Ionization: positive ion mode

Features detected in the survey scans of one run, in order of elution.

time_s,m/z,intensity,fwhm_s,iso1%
518,199.983,7.1e0,3,-
518,102.125,4.3e0,5,-
518,148.966,4.1e0,4,-
518,115.964,1.5e1,4,-
518,243.890,9.7e0,4,-
519,111.518,1.6e1,5,-
519,145.924,1.4e1,4,-
519,111.982,2.9e1,5,-
520,114.971,1.3e1,5,-
520,241.886,1.7e1,3,-
520,102.090,6.1e0,6,-
520,153.016,3.0e0,5,-
521,110.019,3.0e1,24,-
521,139.992,2.2e1,7,-
521,112.962,1.5e1,6,-
521,101.066,5.1e0,5,-
522,111.521,1.3e1,3,-
522,130.009,1.0e1,4,-
522,180.993,4.1e0,3,-
522,467.266,5.1e0,5,-
522,146.976,5.1e0,4,-
522,140.962,4.1e0,5,-
522,370.840,3.0e0,3,-
523,112.519,1.2e1,13,-
524,143.961,1.6e1,4,-
524,124.959,7.1e0,3,-
524,321.902,3.0e0,4,-
525,145.931,1.4e1,6,-
525,201.008,1.1e1,3,-
525,126.972,7.5e0,5,-
526,101.512,6.1e0,3,-
526,119.959,3.0e0,6,-
527,156.972,1.5e1,3,-
527,153.990,1.2e1,4,-
527,101.064,6.1e0,2,-
527,102.037,3.0e0,4,-
527,158.005,1.5e1,13,-
527,271.893,3.0e0,4,-
528,417.226,4.1e0,3,-
528,145.958,7.8e0,3,-
529,100.509,2.7e1,37,-
529,114.975,9.1e0,3,-
529,332.882,3.0e0,4,-
529,101.506,5.1e0,5,-
530,259.879,3.6e0,5,-
530,213.888,9.7e0,3,-
530,151.949,4.1e0,4,-
531,111.982,2.4e1,8,-
531,184.984,1.8e1,4,-
531,199.993,1.0e1,5,-
531,153.989,8.1e0,3,-
531,110.518,5.1e0,3,-
531,111.520,1.7e1,12,-
531,102.091,1.0e1,6,-
532,115.969,1.9e1,8,-
532,112.517,1.2e1,6,-
532,159.969,1.9e1,10,-
532,119.957,4.1e0,3,-
533,156.970,1.2e1,3,-
533,112.962,1.8e1,7,-
533,101.007,4.1e0,4,-
534,187.961,6.1e0,6,-
535,101.507,9.1e0,5,-
535,201.006,8.1e0,5,-
535,167.984,4.1e0,10,-
535,153.955,3.6e0,2,-
536,165.987,1.1e1,5,-
537,114.973,9.1e0,4,-
537,242.888,6.1e0,5,-
538,144.984,5.1e0,3,-
538,262.856,4.1e0,5,-
538,115.967,2.1e1,7,-
539,145.931,1.5e1,5,-
539,275.890,9.1e0,5,-
539,147.968,8.1e0,3,-
539,223.054,4.9e0,3,-
539,112.968,1.3e1,11,-
539,102.093,9.1e0,4,-
540,475.246,1.3e1,4,-
540,221.045,6.1e0,5,-
540,184.982,1.6e1,5,-
540,112.518,1.3e1,6,-
540,303.878,1.3e1,4,-
540,153.009,5.1e0,5,-
541,486.103,2.8e1,9,-
541,102.008,4.1e0,14,-
541,487.106,1.5e1,5,-
541,425.137,1.1e1,4,-
541,124.963,6.1e0,5,-
541,791.378,6.1e0,5,-
542,267.125,3.4e1,7,-
542,121.066,3.2e1,12,-
542,366.041,1.2e1,9,-
542,321.048,7.1e0,4,-
542,313.898,4.1e0,5,-
542,386.212,3.7e0,4,-
542,111.982,2.3e1,5,-
542,587.027,3.0e0,5,-
543,475.260,2.0e1,5,-
543,159.969,1.5e1,5,-
